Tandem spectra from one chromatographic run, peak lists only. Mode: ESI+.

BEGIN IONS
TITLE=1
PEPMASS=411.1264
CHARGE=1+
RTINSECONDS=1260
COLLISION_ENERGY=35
351.195 100
203.109 97
249.124 58
231.178 22
185.135 22
189.139 7
323.226 6
327.200 3
END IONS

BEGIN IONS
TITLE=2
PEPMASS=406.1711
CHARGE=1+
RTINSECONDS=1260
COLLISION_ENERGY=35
208.882 100
352.881 90
191.081 35
149.063 33
293.162 20
131.036 17
121.136 12
226.113 3
245.111 3
END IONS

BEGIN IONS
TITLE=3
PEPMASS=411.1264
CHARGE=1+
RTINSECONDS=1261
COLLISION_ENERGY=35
203.099 100
351.124 96
249.184 63
231.045 21
185.066 17
323.321 7
189.072 4
306.167 3
END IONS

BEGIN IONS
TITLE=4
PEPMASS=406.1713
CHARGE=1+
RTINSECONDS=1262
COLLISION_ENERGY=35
208.951 100
353.055 71
191.121 33
149.142 28
293.010 17
131.053 16
352.438 14
369.679 9
121.142 8
END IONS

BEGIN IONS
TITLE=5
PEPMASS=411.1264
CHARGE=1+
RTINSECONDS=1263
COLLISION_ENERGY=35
351.120 100
203.071 92
249.149 56
231.123 22
185.053 15
323.154 6
189.158 4
291.141 4
257.080 3
END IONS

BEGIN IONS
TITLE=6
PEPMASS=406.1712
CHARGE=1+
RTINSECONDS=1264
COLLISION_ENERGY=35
353.014 100
209.045 91
191.184 32
149.074 32
293.090 18
131.084 17
245.166 12
352.399 11
121.142 9
243.136 5
368.968 5
244.121 3
225.966 3
387.966 3
END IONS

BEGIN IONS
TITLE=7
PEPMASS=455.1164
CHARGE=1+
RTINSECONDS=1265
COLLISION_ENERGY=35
275.059 100
437.083 52
293.104 10
197.099 7
END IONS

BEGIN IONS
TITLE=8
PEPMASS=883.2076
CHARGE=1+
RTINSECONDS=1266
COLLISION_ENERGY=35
592.937 100
425.106 50
407.121 44
713.068 26
578.963 22
287.174 20
715.105 19
575.021 16
449.154 16
731.076 16
437.087 15
427.083 15
409.198 14
413.113 13
467.118 13
551.130 13
697.137 12
595.002 12
END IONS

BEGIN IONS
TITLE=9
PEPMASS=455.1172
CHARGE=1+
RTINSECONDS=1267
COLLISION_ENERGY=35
275.091 100
437.114 54
293.175 11
197.062 8
END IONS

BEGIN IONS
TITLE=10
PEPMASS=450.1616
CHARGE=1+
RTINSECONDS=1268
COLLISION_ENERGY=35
304.233 100
235.100 95
303.120 58
175.125 51
253.022 38
193.032 34
217.145 28
145.122 23
300.846 20
258.892 15
264.992 15
295.034 15
247.168 14
205.145 12
162.995 11
432.176 9
270.740 8
187.127 8
END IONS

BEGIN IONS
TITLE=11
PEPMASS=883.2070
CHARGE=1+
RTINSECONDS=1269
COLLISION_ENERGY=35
592.972 100
425.128 55
407.129 45
579.126 28
731.047 25
713.114 24
715.162 24
575.063 21
287.186 21
449.175 18
409.093 18
437.095 17
595.048 16
427.121 16
467.003 15
551.059 14
275.020 14
413.044 14
END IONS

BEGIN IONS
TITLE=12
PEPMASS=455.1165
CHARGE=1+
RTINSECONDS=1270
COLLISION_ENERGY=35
275.051 100
437.075 51
293.180 10
197.134 8
END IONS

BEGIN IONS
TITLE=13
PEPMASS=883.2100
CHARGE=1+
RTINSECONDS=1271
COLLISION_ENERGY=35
592.953 100
425.046 55
407.102 47
579.024 28
713.052 25
731.002 25
287.147 22
575.077 21
409.150 20
715.077 19
427.052 18
449.200 17
437.186 16
594.957 16
413.050 16
551.032 15
697.089 13
467.082 13
END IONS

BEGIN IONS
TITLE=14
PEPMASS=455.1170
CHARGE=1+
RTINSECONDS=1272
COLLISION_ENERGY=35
275.092 100
437.135 49
293.114 9
197.064 7
411.269 4
215.113 3
END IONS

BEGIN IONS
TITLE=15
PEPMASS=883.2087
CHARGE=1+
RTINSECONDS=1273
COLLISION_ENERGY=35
592.922 100
425.042 50
407.103 48
579.043 28
713.040 25
731.088 24
287.166 23
575.118 20
715.041 19
449.104 19
437.173 18
594.962 16
427.160 16
409.157 16
551.131 14
413.065 14
467.084 14
577.069 13
END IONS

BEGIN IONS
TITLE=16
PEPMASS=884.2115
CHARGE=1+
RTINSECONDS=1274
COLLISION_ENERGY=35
594.004 100
592.983 90
425.142 51
866.133 48
407.056 44
714.124 37
408.097 35
732.159 35
287.137 32
426.125 29
580.053 25
579.071 25
409.149 23
716.150 23
449.075 22
698.167 21
437.192 20
576.068 20
END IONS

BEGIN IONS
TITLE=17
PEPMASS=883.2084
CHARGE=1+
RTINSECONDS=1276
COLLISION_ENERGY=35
592.976 100
425.112 51
407.110 46
579.109 31
713.063 23
287.100 22
437.125 19
575.025 19
715.113 18
731.159 18
427.065 17
409.115 16
594.951 15
697.095 14
413.099 14
551.093 14
467.087 14
449.164 13
END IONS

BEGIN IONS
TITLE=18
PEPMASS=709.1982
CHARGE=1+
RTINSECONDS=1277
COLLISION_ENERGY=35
547.212 100
529.213 27
690.853 25
338.158 24
294.681 18
355.252 13
356.100 11
627.376 10
546.533 9
610.236 9
234.264 8
511.190 8
647.222 8
516.788 7
650.692 7
407.193 6
665.222 6
623.760 6
END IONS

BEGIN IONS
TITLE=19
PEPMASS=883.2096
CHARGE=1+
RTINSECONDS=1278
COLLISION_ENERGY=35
593.044 100
425.113 53
407.192 44
578.993 26
713.100 25
731.025 23
715.089 21
437.062 18
427.114 18
595.027 18
409.230 18
575.087 16
839.185 16
287.256 15
413.094 15
449.082 14
697.183 14
551.088 13
END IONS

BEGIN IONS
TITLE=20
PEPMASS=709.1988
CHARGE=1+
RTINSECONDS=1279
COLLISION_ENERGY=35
547.237 100
691.014 57
338.096 26
529.173 22
295.165 15
517.075 12
499.279 12
234.052 11
337.110 10
447.173 9
382.963 9
647.240 9
355.098 9
356.025 7
234.855 7
663.238 7
537.873 6
425.333 6
END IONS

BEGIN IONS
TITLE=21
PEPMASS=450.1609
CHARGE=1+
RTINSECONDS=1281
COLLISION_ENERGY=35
175.048 100
235.104 100
193.092 90
252.806 68
147.116 10
252.055 9
396.794 6
END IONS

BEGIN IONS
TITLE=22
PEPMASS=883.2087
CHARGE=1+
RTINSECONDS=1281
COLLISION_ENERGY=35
592.990 100
425.037 49
407.089 46
731.020 29
715.070 28
713.000 26
578.950 24
595.006 23
427.050 21
577.152 20
409.204 19
575.009 19
287.150 19
437.061 16
449.174 14
864.911 14
839.143 14
413.101 13
END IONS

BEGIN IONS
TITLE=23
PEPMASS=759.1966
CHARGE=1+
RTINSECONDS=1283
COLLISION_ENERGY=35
465.063 100
626.935 64
303.167 60
740.979 27
597.032 26
469.052 23
579.006 17
289.046 16
435.166 14
713.205 13
345.165 12
606.973 9
618.327 7
561.126 7
369.077 7
489.167 6
447.214 5
589.271 5
END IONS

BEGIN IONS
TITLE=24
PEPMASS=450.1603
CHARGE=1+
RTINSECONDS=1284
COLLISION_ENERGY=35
235.041 100
175.107 95
193.022 85
252.817 64
252.129 14
147.048 8
413.711 5
END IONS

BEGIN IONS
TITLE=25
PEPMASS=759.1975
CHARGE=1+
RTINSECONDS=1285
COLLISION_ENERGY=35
465.091 100
627.098 67
303.093 44
597.153 21
469.072 18
741.355 15
289.048 14
579.024 13
435.122 12
740.627 10
345.096 9
713.197 8
606.886 8
626.468 7
618.266 7
447.231 7
601.220 5
561.081 5
END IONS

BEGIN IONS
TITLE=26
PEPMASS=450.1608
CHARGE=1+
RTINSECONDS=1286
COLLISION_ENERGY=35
235.070 100
175.053 96
193.096 90
252.814 65
414.672 49
252.186 15
413.997 14
147.134 10
397.040 4
END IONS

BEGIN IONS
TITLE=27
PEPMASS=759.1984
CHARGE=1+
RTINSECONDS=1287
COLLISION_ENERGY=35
465.082 100
626.965 72
303.182 47
597.171 24
741.218 13
435.029 12
469.044 10
579.066 9
289.144 8
345.148 8
615.582 7
601.236 6
399.164 6
678.219 5
609.152 5
713.213 5
618.326 5
447.125 5
END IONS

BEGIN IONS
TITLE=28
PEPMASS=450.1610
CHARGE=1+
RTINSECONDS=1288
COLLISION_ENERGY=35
235.030 100
175.064 95
193.076 91
252.874 72
414.681 51
413.912 16
146.994 10
251.951 8
END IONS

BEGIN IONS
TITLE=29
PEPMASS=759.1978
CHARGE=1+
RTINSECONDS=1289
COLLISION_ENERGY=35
465.048 100
627.037 60
303.089 44
596.985 22
741.100 15
435.148 12
468.945 7
289.175 7
447.108 6
618.179 6
558.213 5
579.091 5
399.230 4
368.997 4
345.138 3
END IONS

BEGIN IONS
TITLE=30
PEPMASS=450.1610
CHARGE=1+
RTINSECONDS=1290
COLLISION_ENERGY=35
235.091 100
175.061 98
193.031 89
252.966 61
414.790 47
414.087 18
147.104 9
396.768 6
413.115 4
END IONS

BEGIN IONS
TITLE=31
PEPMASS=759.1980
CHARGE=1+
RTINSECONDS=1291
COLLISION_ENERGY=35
465.041 100
626.947 69
303.200 45
597.110 23
435.126 10
741.182 8
740.423 7
345.135 7
579.104 6
447.020 5
558.202 5
417.139 5
489.132 5
399.144 5
469.060 4
618.110 3
596.241 3
END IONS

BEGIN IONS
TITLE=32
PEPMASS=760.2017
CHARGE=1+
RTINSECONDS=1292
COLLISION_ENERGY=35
742.255 100
559.108 73
628.156 61
465.145 59
598.022 56
466.080 48
573.323 30
607.580 30
585.538 30
567.085 29
626.965 28
303.311 25
713.422 25
580.168 24
732.742 24
462.081 23
534.277 23
615.132 22
END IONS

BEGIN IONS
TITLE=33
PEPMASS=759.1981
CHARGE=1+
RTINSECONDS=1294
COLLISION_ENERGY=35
465.155 100
627.035 67
303.083 53
596.986 26
435.155 15
741.130 12
345.171 8
558.114 7
618.265 6
601.243 6
447.083 5
565.985 4
579.164 3
713.162 3
417.148 3
507.041 3
607.014 3
399.156 3
END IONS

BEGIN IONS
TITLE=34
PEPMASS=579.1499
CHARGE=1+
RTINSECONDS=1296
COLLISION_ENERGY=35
427.044 100
409.149 75
291.116 52
301.087 26
289.088 25
247.088 21
411.221 15
271.067 11
275.125 11
259.079 10
303.113 9
287.149 6
439.140 6
453.053 5
561.145 5
435.221 4
283.041 4
421.050 3
END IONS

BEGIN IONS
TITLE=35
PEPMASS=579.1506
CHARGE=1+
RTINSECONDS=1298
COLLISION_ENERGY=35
427.067 100
409.093 76
291.122 53
301.070 24
289.132 24
247.122 23
411.131 15
271.063 12
275.142 11
259.142 10
303.211 9
283.106 5
561.114 5
421.165 5
453.194 5
287.074 5
439.185 4
435.141 4
END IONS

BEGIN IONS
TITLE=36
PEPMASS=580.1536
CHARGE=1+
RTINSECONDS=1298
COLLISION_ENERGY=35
427.017 100
409.127 68
428.079 55
291.080 46
410.146 41
247.116 29
301.052 25
289.114 23
292.169 15
411.148 15
275.094 13
303.114 11
271.155 10
259.110 10
248.131 9
302.095 9
290.085 8
412.203 7
END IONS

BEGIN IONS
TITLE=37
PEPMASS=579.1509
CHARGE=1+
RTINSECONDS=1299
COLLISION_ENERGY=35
427.011 100
409.166 83
291.085 55
289.016 26
247.137 23
301.026 23
411.191 16
275.072 13
271.112 11
259.133 9
303.211 8
287.152 6
283.134 6
435.140 5
439.040 5
561.118 4
453.105 4
421.156 3
END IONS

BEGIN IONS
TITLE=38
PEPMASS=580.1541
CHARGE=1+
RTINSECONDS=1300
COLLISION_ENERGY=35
428.036 100
410.105 73
427.034 64
409.068 48
291.122 44
292.122 33
247.075 27
301.028 25
289.090 20
248.113 17
412.131 16
302.075 16
290.095 14
275.107 11
271.124 11
303.134 10
259.071 10
411.159 10
END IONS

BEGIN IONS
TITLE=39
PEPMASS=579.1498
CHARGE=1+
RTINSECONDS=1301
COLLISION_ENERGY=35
427.037 100
409.091 82
291.161 55
289.059 29
301.140 27
247.095 26
411.207 15
275.179 13
271.165 12
303.116 9
259.180 8
287.071 6
439.111 5
283.063 5
453.127 4
435.067 4
561.129 4
421.168 4
END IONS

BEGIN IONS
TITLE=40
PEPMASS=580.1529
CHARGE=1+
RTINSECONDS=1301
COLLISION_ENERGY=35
428.048 100
410.082 76
427.051 69
409.069 49
291.142 46
292.190 33
247.098 26
289.106 22
301.090 21
290.106 17
302.110 17
412.099 14
248.171 14
274.957 13
271.107 11
411.071 9
303.125 9
259.081 9
END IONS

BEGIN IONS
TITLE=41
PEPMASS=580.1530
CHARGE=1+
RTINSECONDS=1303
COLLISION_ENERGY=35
427.072 100
409.090 66
428.055 59
291.112 45
410.104 45
247.107 28
301.073 25
289.076 24
292.213 17
411.144 15
275.073 13
271.093 11
303.103 11
302.061 10
290.086 9
412.134 9
248.137 8
259.096 8
END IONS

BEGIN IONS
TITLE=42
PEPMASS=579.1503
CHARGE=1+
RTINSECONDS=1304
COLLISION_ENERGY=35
427.046 100
409.102 76
291.142 54
289.013 26
247.121 23
301.082 22
411.175 15
275.155 12
271.108 10
259.166 9
303.153 8
287.154 6
283.163 5
561.108 5
453.071 4
439.134 4
435.133 4
421.078 4
END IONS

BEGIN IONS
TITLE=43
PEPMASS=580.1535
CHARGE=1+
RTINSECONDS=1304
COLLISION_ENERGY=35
428.063 100
410.148 79
427.068 48
291.132 37
409.124 36
292.112 32
247.112 22
289.086 19
301.050 19
302.144 17
290.089 15
248.199 15
412.209 13
271.105 11
275.102 9
561.969 8
259.058 8
272.145 7
END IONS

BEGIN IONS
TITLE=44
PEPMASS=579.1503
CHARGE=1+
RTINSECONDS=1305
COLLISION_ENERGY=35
427.030 100
409.107 81
291.153 55
301.129 26
289.148 26
247.141 24
411.144 16
271.181 12
275.042 12
259.078 9
303.144 8
287.153 7
561.088 6
439.102 5
283.184 5
453.029 5
435.207 4
421.129 4
END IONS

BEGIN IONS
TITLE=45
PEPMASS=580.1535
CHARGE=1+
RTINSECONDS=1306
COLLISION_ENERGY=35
428.067 100
410.115 78
427.059 68
409.114 46
291.109 43
292.113 39
247.137 26
289.074 22
301.062 21
290.066 21
248.107 18
302.092 17
271.136 13
412.120 13
275.073 12
411.189 11
259.227 10
276.123 9
END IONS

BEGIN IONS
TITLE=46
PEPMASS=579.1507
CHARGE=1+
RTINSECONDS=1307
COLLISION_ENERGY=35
427.141 100
409.100 79
291.117 55
289.131 27
247.142 25
301.164 23
411.146 16
275.099 12
271.124 11
259.129 10
303.180 8
287.175 6
283.104 5
561.195 5
435.176 5
421.068 4
453.156 4
439.169 4
END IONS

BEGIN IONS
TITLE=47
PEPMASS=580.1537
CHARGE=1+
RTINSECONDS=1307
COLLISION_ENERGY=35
428.136 100
410.096 81
427.066 41
291.115 38
292.145 37
409.072 34
247.152 20
302.138 18
301.059 17
289.061 16
290.092 16
248.110 15
412.143 14
275.092 11
561.995 10
271.079 9
411.326 7
303.132 7
END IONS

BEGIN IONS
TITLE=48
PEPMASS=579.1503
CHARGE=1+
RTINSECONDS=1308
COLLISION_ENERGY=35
427.028 100
409.093 82
291.165 61
289.087 26
301.030 25
247.065 24
411.127 15
271.176 12
275.148 12
259.151 9
303.146 8
287.086 6
560.996 5
453.038 5
435.131 5
283.151 5
439.020 4
421.106 4
END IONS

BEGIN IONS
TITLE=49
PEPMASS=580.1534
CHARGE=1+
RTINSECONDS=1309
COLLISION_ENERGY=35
428.045 100
427.005 73
410.131 73
409.123 50
291.131 44
292.200 33
247.125 27
301.001 23
289.083 22
290.122 15
412.182 15
302.085 15
248.183 14
275.089 13
411.091 11
271.132 10
259.133 9
562.122 9
END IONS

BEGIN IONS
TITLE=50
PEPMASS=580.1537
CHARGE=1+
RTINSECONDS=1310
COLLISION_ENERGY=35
427.038 100
428.083 89
409.086 71
410.136 67
291.128 54
247.111 34
301.028 28
292.108 26
289.092 25
302.106 16
290.065 14
411.202 14
248.131 14
412.222 13
275.083 13
303.158 12
271.076 11
259.080 10
END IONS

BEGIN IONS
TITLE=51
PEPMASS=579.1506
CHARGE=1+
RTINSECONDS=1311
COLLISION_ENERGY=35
427.045 100
409.168 80
291.064 58
289.055 26
301.137 25
247.080 23
411.139 15
271.207 13
275.067 11
303.176 9
259.158 9
287.175 6
453.052 5
421.147 5
561.085 4
438.972 4
283.158 4
435.202 4
END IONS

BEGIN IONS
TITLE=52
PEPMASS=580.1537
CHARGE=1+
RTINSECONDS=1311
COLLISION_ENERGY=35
428.016 100
410.146 80
427.010 57
409.109 47
291.097 42
292.074 34
247.079 22
289.079 21
301.055 20
290.073 17
302.093 16
412.126 15
248.134 12
271.092 12
275.069 11
272.092 9
411.168 8
304.209 8
END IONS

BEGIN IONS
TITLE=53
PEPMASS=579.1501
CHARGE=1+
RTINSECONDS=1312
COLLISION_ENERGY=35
427.029 100
409.115 80
291.100 55
247.089 28
289.144 27
301.177 26
411.193 16
271.191 12
259.095 10
275.161 9
303.183 9
287.153 6
435.256 5
421.090 5
453.106 5
561.160 4
439.089 4
283.157 4
END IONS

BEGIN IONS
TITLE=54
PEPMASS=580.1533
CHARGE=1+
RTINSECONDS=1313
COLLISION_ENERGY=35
428.067 100
427.067 89
410.102 81
409.088 61
291.139 50
292.212 34
247.092 31
301.015 27
289.122 25
248.121 16
290.126 15
302.086 15
275.063 15
412.224 13
271.120 12
259.210 10
411.150 10
303.168 8
END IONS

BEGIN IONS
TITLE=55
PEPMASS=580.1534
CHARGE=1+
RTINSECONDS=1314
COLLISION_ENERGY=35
428.073 100
410.115 83
427.044 55
409.117 41
291.096 40
292.114 39
247.081 24
290.076 18
289.081 17
248.100 17
302.067 17
301.089 17
412.182 15
275.071 12
271.133 10
272.129 8
276.070 8
259.037 8
END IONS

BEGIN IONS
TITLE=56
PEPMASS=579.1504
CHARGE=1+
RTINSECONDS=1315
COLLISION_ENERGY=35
427.043 100
409.179 79
291.075 59
289.060 29
247.108 25
301.115 24
411.136 15
275.142 13
271.130 12
303.178 9
259.105 9
287.114 7
561.032 5
453.162 5
439.114 5
283.126 4
435.201 4
421.131 3
END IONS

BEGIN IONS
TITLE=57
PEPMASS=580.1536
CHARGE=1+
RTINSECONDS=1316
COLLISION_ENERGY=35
428.108 100
410.119 74
427.034 57
291.086 41
409.134 39
292.130 34
247.090 21
301.078 20
289.105 19
290.067 17
302.063 17
248.104 16
412.197 16
275.102 12
276.180 9
303.169 8
271.073 8
411.146 8
END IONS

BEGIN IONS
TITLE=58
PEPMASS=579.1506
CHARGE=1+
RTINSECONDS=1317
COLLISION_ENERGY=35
427.058 100
409.135 81
291.110 61
289.154 26
247.065 25
301.093 23
411.127 17
271.145 14
275.125 12
303.191 11
259.060 8
439.172 6
453.068 6
287.096 6
435.174 5
561.088 5
283.182 4
421.128 4
END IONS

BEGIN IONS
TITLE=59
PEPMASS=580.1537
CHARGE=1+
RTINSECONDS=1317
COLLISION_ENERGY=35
428.050 100
410.125 76
427.063 47
291.095 43
409.084 39
292.167 35
247.082 23
290.078 19
289.088 19
301.085 18
302.136 17
248.081 16
412.118 16
271.106 9
275.047 9
562.064 9
272.094 9
411.192 8
END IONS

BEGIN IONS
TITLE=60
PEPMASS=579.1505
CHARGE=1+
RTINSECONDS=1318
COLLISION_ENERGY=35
427.032 100
409.123 83
291.093 56
289.135 28
247.070 25
301.161 23
411.156 16
271.081 14
275.094 13
259.116 10
303.179 8
287.185 7
561.058 5
435.121 5
421.108 5
453.116 5
283.063 5
439.127 5
END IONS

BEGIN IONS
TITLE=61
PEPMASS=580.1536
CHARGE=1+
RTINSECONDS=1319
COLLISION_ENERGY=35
428.065 100
410.069 75
427.063 48
291.104 39
409.076 34
292.115 34
247.102 22
301.010 20
289.100 18
290.068 16
248.187 16
302.075 14
412.152 14
271.071 9
275.034 8
272.078 8
411.089 7
259.083 7
END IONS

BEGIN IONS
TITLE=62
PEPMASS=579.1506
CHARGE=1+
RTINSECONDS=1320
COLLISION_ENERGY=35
427.069 100
409.180 74
291.149 55
289.058 28
247.152 23
301.059 23
411.113 14
275.101 13
271.191 12
303.126 9
259.172 8
287.165 7
561.095 5
435.202 5
439.096 5
453.084 4
283.100 4
421.138 4
END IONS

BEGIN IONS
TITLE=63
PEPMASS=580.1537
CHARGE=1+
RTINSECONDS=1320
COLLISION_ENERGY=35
428.078 100
410.100 78
427.090 68
291.107 49
409.089 49
292.091 36
247.112 28
289.083 23
301.016 22
302.086 17
290.095 17
412.171 16
248.226 14
271.119 11
411.137 10
275.115 10
259.099 9
303.129 9
END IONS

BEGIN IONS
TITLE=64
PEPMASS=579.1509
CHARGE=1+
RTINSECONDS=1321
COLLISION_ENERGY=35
427.035 100
409.113 81
291.088 60
289.064 29
301.072 25
247.139 24
411.141 15
275.087 13
271.199 12
303.125 9
259.204 9
287.211 6
561.123 5
439.114 5
453.022 4
435.208 4
421.125 4
283.069 4
END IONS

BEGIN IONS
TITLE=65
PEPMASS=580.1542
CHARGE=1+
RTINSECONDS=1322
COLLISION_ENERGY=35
428.045 100
410.128 74
427.005 62
409.135 49
291.093 41
292.129 34
247.121 27
301.135 20
289.098 19
302.139 17
290.093 17
412.213 15
248.098 13
271.124 11
275.147 10
411.124 10
562.159 9
259.124 8
END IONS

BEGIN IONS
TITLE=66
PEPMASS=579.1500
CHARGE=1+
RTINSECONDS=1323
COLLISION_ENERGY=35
427.121 100
409.169 72
291.152 54
289.046 27
247.094 24
301.057 23
411.174 13
275.085 13
271.100 12
303.089 9
259.092 9
561.125 5
439.088 5
287.167 5
453.036 4
283.184 4
435.054 4
421.164 3
END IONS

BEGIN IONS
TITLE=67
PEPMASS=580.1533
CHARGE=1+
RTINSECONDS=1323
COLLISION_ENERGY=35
428.038 100
410.135 78
427.010 58
409.159 42
291.062 41
292.128 37
247.083 24
301.065 21
289.046 20
302.094 19
290.028 17
412.162 16
248.166 14
275.066 12
259.130 9
411.141 9
562.046 8
276.168 8
END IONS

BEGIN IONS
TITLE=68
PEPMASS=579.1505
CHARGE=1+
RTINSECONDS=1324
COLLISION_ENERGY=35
427.025 100
409.199 76
291.113 53
301.064 27
289.049 25
247.106 24
411.159 16
275.059 13
271.112 12
259.101 10
303.223 9
287.145 6
439.123 6
283.205 5
561.036 5
453.146 5
435.076 5
421.055 3
END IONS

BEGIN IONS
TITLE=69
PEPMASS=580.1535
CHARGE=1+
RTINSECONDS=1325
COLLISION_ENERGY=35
427.056 100
428.099 83
409.092 69
410.113 61
291.121 48
247.096 33
301.029 28
289.083 24
292.145 22
302.071 16
411.128 14
412.225 14
275.076 13
290.113 13
271.100 12
303.127 11
248.073 11
259.058 10
END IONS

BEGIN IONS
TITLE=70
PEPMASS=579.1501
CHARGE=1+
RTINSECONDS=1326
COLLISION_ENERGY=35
427.036 100
409.122 83
291.054 53
289.061 27
247.080 26
301.127 24
411.112 18
275.069 12
271.105 12
303.163 10
259.170 10
287.111 6
561.018 5
439.036 5
421.170 4
435.210 4
283.151 4
452.999 4
END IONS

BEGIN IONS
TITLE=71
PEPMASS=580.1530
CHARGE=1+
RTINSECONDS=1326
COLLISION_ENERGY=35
428.098 100
410.119 70
427.030 66
409.113 50
291.068 40
292.160 31
301.126 23
247.120 22
289.089 20
290.091 18
302.097 14
412.183 13
248.209 12
275.144 11
271.133 10
259.081 9
411.144 8
303.177 8
END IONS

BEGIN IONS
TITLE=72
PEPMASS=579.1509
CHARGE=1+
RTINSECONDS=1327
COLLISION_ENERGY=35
427.004 100
409.113 72
291.128 51
301.111 25
247.079 23
289.146 23
411.154 14
271.159 11
275.097 11
259.100 9
303.217 8
287.103 7
561.038 6
453.074 5
283.081 4
435.203 4
439.038 4
367.249 4
END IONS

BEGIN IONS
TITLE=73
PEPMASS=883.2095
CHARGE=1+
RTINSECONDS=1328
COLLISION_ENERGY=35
592.902 100
423.125 35
575.104 33
594.985 30
441.056 28
397.060 25
730.950 18
453.185 17
557.057 13
287.116 13
605.126 12
715.156 11
425.200 11
587.158 10
435.175 10
578.995 10
713.103 9
409.103 9
END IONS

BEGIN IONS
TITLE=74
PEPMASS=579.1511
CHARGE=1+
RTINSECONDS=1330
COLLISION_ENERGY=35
426.996 100
409.183 74
291.081 43
247.176 25
289.062 22
301.066 20
411.128 17
275.137 12
259.141 11
271.172 10
303.186 8
561.033 7
439.142 5
287.090 5
367.216 5
435.235 5
283.166 5
453.046 4
END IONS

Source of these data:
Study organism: Eucommia ulmoides
Instrument: LTQ-FT (Thermo Fisher Scientific)
This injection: organism: Eucommia ulmoides; isolate: KDRI2022_SE33_EU0001; tissue: leaf
Project: Eucommia ulmoides leaf metabolite analysis
Accession: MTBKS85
